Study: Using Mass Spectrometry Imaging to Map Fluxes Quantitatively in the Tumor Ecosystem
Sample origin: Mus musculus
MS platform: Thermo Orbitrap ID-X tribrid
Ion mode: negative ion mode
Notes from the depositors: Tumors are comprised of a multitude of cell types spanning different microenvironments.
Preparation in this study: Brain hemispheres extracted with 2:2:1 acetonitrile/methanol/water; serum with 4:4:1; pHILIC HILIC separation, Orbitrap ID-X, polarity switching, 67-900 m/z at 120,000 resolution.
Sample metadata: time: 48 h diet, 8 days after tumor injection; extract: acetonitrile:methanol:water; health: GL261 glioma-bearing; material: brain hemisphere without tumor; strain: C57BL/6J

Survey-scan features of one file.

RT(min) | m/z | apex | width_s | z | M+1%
11.04 | 74.025 | 3.0e3 | 12 | - | -
11.04 | 343.044 | 2.1e3 | 14 | - | -
11.04 | 129.019 | 1.8e3 | 29 | - | -
11.07 | 234.920 | 8.9e3 | 63 | - | -
11.07 | 82.030 | 1.7e3 | 16 | - | -
11.07 | 143.108 | 1.6e3 | 14 | - | -
11.10 | 157.949 | 4.8e3 | 16 | - | -
11.10 | 145.098 | 4.3e3 | 8 | - | -
11.10 | 96.009 | 2.0e3 | 27 | - | -
11.10 | 236.928 | 1.7e3 | 192 | - | -
11.10 | 93.035 | 1.6e3 | 20 | - | -
11.13 | 172.958 | 3.3e3 | 29 | - | -
11.13 | 87.003 | 2.2e3 | 18 | - | -
11.13 | 111.020 | 2.1e3 | 39 | - | -
11.17 | 88.040 | 7.4e3 | 33 | - | -
11.17 | 144.975 | 4.7e3 | 51 | - | -
11.17 | 117.929 | 3.8e3 | 10 | - | -
11.17 | 115.040 | 2.5e3 | 47 | - | -
11.17 | 124.040 | 2.1e3 | 12 | - | -
11.17 | 102.020 | 1.8e3 | 61 | - | -
11.17 | 130.051 | 1.6e3 | 16 | - | -
11.20 | 102.056 | 4.3e3 | 39 | - | -
11.23 | 99.926 | 1.6e4 | 8 | - | -
11.23 | 116.927 | 1.2e4 | 10 | - | -
11.23 | 195.906 | 4.8e3 | 14 | - | -
11.23 | 272.883 | 3.2e3 | 10 | - | -
11.23 | 114.934 | 2.9e3 | 10 | - | -
11.23 | 245.879 | 2.3e3 | 14 | - | -
11.23 | 94.001 | 1.8e3 | 14 | - | -
11.27 | 156.943 | 1.3e4 | 8 | - | -
11.27 | 90.971 | 4.5e3 | 12 | - | -
11.27 | 96.970 | 4.2e3 | 55 | - | -
11.27 | 99.020 | 4.0e3 | 10 | - | -
11.27 | 90.028 | 3.7e3 | 16 | - | -
11.27 | 93.009 | 2.6e3 | 31 | - | -
11.27 | 97.041 | 2.0e3 | 14 | - | -
11.27 | 96.009 | 2.0e3 | 10 | - | -
11.27 | 564.841 | 1.8e3 | 8 | - | -
11.27 | 118.918 | 1.6e3 | 20 | - | -
11.30 | 166.054 | 7.3e3 | 18 | - | -
11.30 | 98.025 | 5.8e3 | 35 | - | -
11.30 | 134.047 | 5.5e3 | 16 | - | -
11.30 | 75.009 | 3.4e3 | 22 | - | -
11.30 | 179.056 | 2.5e3 | 12 | - | -
11.30 | 116.072 | 2.4e3 | 16 | - | -
11.30 | 124.040 | 2.4e3 | 53 | - | -
11.30 | 127.015 | 1.6e3 | 49 | - | -
11.30 | 94.998 | 1.5e3 | 67 | - | -
11.33 | 87.003 | 2.5e3 | 31 | - | -
11.36 | 74.025 | 2.8e3 | 26 | - | -
11.40 | 350.914 | 9.5e3 | 12 | - | -
11.40 | 176.961 | 8.7e3 | 37 | - | -
11.40 | 92.022 | 7.9e3 | 29 | - | -
11.40 | 123.902 | 6.6e3 | 14 | - | -
11.40 | 83.025 | 6.5e3 | 18 | - | -
11.40 | 91.040 | 3.9e3 | 14 | - | -
11.40 | 166.957 | 1.7e3 | 67 | - | -
11.43 | 101.024 | 1.9e4 | 260 | - | -
11.43 | 173.104 | 1.2e4 | 8 | - | -
11.43 | 175.960 | 7.2e3 | 55 | - | -
11.43 | 96.977 | 5.6e3 | 18 | - | -
11.43 | 162.982 | 2.7e3 | 140 | - | -
11.43 | 80.965 | 2.7e3 | 16 | - | -
11.43 | 77.970 | 2.3e3 | 27 | - | -
11.43 | 666.857 | 2.2e3 | 80 | - | -
11.43 | 525.033 | 1.9e3 | 18 | - | -
11.46 | 94.990 | 6.9e3 | 16 | - | -
11.46 | 87.009 | 6.3e3 | 35 | - | -
11.46 | 85.030 | 4.1e3 | 22 | - | -
11.46 | 131.083 | 3.6e3 | 16 | - | -
11.46 | 125.900 | 2.9e3 | 20 | - | -
11.46 | 172.958 | 2.6e3 | 24 | - | -
11.46 | 117.019 | 2.6e3 | 80 | - | -
11.46 | 760.901 | 2.5e3 | 45 | - | -
11.46 | 179.056 | 2.5e3 | 20 | - | -
11.46 | 97.041 | 2.2e3 | 20 | - | -
11.46 | 94.001 | 1.6e3 | 27 | - | -
11.46 | 559.856 | 1.6e3 | 57 | - | -
11.46 | 143.108 | 1.5e3 | 18 | - | -
11.50 | 194.906 | 2.7e4 | 6 | - | -
11.50 | 99.926 | 8.1e3 | 8 | - | -
11.50 | 95.980 | 7.4e3 | 10 | - | -
11.50 | 138.935 | 5.5e3 | 24 | - | -
11.50 | 92.025 | 4.1e3 | 27 | - | -
11.50 | 195.906 | 3.0e3 | 12 | - | -
11.50 | 100.040 | 1.8e3 | 61 | - | -
11.56 | 88.040 | 6.7e3 | 14 | - | -
11.56 | 91.040 | 4.2e3 | 16 | - | -
11.56 | 80.965 | 3.2e3 | 37 | - | -
11.56 | 93.009 | 2.5e3 | 20 | - | -
11.56 | 82.030 | 2.1e3 | 29 | - | -
11.56 | 135.045 | 2.0e3 | 27 | - | -
11.56 | 74.991 | 1.9e3 | 31 | - | -
11.56 | 96.009 | 1.9e3 | 22 | - | -
11.56 | 102.020 | 1.6e3 | 47 | - | -
11.59 | 83.025 | 6.4e3 | 25 | - | -
11.59 | 75.962 | 4.4e3 | 27 | - | -
11.59 | 111.020 | 2.1e3 | 22 | - | -
11.59 | 571.829 | 1.8e3 | 31 | - | -
11.59 | 131.035 | 1.8e3 | 23 | - | -
11.63 | 560.839 | 3.2e3 | 67 | - | -
11.63 | 760.901 | 3.1e3 | 33 | - | -
11.63 | 96.960 | 2.6e3 | 57 | - | -
11.63 | 155.002 | 1.8e3 | 57 | - | -
11.63 | 748.775 | 1.8e3 | 10 | - | -
11.63 | 143.108 | 1.6e3 | 27 | - | -
11.66 | 99.020 | 4.4e3 | 31 | - | -
11.66 | 724.830 | 3.6e3 | 75 | - | -
11.66 | 142.051 | 2.2e3 | 25 | - | -
11.69 | 166.054 | 6.9e3 | 35 | - | -
11.69 | 74.991 | 1.9e3 | 10 | - | -
11.72 | 194.906 | 2.6e4 | 8 | - | -
11.72 | 94.990 | 7.0e3 | 43 | - | -
11.72 | 134.047 | 5.2e3 | 12 | - | -
11.72 | 117.929 | 4.2e3 | 10 | - | -
11.72 | 195.906 | 3.4e3 | 10 | - | -
11.72 | 114.935 | 1.8e3 | 20 | - | -
11.72 | 96.985 | 1.7e3 | 10 | - | -
11.76 | 89.024 | 2.0e4 | 10 | - | -
11.76 | 350.914 | 1.1e4 | 14 | - | -
11.76 | 176.961 | 7.9e3 | 12 | - | -
11.76 | 158.950 | 4.5e3 | 12 | - | -
11.76 | 102.056 | 3.8e3 | 53 | - | -
11.76 | 116.072 | 2.1e3 | 35 | - | -
11.76 | 702.848 | 1.5e3 | 29 | - | -
11.76 | 160.949 | 1.5e3 | 14 | - | -
11.79 | 105.936 | 5.5e3 | 12 | - | -
11.79 | 178.051 | 4.4e3 | 63 | - | -
11.79 | 130.087 | 3.7e3 | 77 | - | -
11.79 | 200.953 | 2.7e3 | 18 | - | -
11.79 | 584.938 | 2.4e3 | 22 | - | -
11.79 | 216.934 | 1.5e3 | 74 | - | -
11.82 | 92.025 | 4.2e3 | 12 | - | -
11.85 | 95.980 | 8.4e3 | 35 | - | -
11.85 | 88.040 | 7.2e3 | 25 | - | -
11.85 | 75.009 | 3.6e3 | 105 | - | -
11.85 | 96.009 | 2.3e3 | 16 | - | -
11.85 | 746.814 | 2.3e3 | 69 | - | -
11.85 | 74.991 | 2.2e3 | 20 | - | -
11.85 | 317.860 | 1.6e3 | 45 | - | -
11.89 | 121.029 | 3.4e3 | 49 | - | -
11.92 | 270.813 | 4.6e3 | 256 | - | -
11.92 | 116.072 | 2.2e3 | 18 | - | -
11.95 | 105.936 | 7.2e3 | 16 | - | -
11.95 | 75.962 | 4.4e3 | 27 | - | -
11.95 | 144.975 | 4.3e3 | 22 | - | -
11.95 | 125.900 | 3.6e3 | 33 | - | -
11.95 | 99.020 | 3.6e3 | 10 | - | -
11.95 | 97.041 | 2.4e3 | 82 | - | -
11.95 | 87.003 | 2.3e3 | 12 | - | -
11.95 | 111.020 | 2.3e3 | 16 | - | -
11.95 | 77.970 | 1.8e3 | 20 | - | -
11.99 | 93.019 | 6.5e3 | 123 | - | -
12.02 | 87.009 | 7.5e3 | 78 | - | -
12.02 | 158.950 | 4.7e3 | 16 | - | -
12.02 | 93.009 | 2.5e3 | 39 | - | -
12.02 | 116.035 | 2.2e3 | 119 | - | -
12.02 | 550.872 | 1.5e3 | 16 | - | -
12.05 | 112.052 | 1.8e4 | 72 | 1 | 6
12.05 | 176.961 | 7.6e3 | 14 | - | -
12.05 | 83.025 | 5.9e3 | 14 | - | -
12.05 | 173.495 | 5.4e3 | 43 | - | -
12.05 | 91.040 | 4.2e3 | 10 | - | -
12.05 | 85.030 | 4.1e3 | 27 | - | -
12.05 | 594.794 | 4.0e3 | 82 | - | -
12.05 | 608.883 | 4.0e3 | 84 | - | -
12.05 | 179.056 | 2.4e3 | 27 | - | -
12.05 | 142.051 | 2.2e3 | 45 | - | -
12.05 | 192.023 | 1.8e3 | 77 | - | -
12.08 | 100.986 | 7.9e3 | 65 | - | -
12.08 | 726.795 | 2.4e3 | 20 | - | -
12.08 | 154.947 | 2.4e3 | 10 | - | -
12.08 | 388.877 | 2.1e3 | 65 | - | -
12.08 | 78.967 | 1.8e3 | 29 | - | -
12.08 | 129.019 | 1.7e3 | 39 | - | -
12.08 | 136.040 | 1.7e3 | 69 | - | -
12.08 | 568.841 | 1.7e3 | 51 | - | -
12.12 | 107.934 | 3.1e3 | 75 | - | -
12.15 | 350.914 | 7.4e3 | 8 | - | -
12.15 | 175.960 | 6.1e3 | 20 | - | -
12.15 | 91.040 | 4.3e3 | 14 | - | -
12.15 | 101.023 | 2.8e3 | 86 | - | -
12.15 | 89.023 | 2.7e3 | 29 | - | -
12.15 | 235.954 | 2.3e3 | 37 | - | -
12.18 | 134.047 | 5.0e3 | 26 | - | -
12.18 | 124.040 | 3.1e3 | 39 | - | -
12.18 | 80.965 | 2.7e3 | 14 | - | -
12.18 | 200.953 | 2.5e3 | 22 | - | -
12.18 | 77.970 | 1.7e3 | 20 | - | -
12.21 | 95.980 | 9.3e3 | 8 | - | -
12.21 | 88.040 | 7.6e3 | 35 | - | -
12.21 | 105.936 | 7.2e3 | 20 | - | -
12.21 | 173.495 | 5.3e3 | 6 | - | -
12.21 | 212.913 | 4.8e3 | 238 | - | -
12.21 | 121.029 | 3.0e3 | 14 | - | -
12.21 | 179.056 | 2.3e3 | 10 | - | -
12.21 | 100.040 | 1.8e3 | 111 | - | -
12.25 | 176.961 | 7.2e3 | 12 | - | -
12.25 | 75.962 | 3.9e3 | 18 | - | -
12.25 | 724.832 | 3.3e3 | 37 | - | -
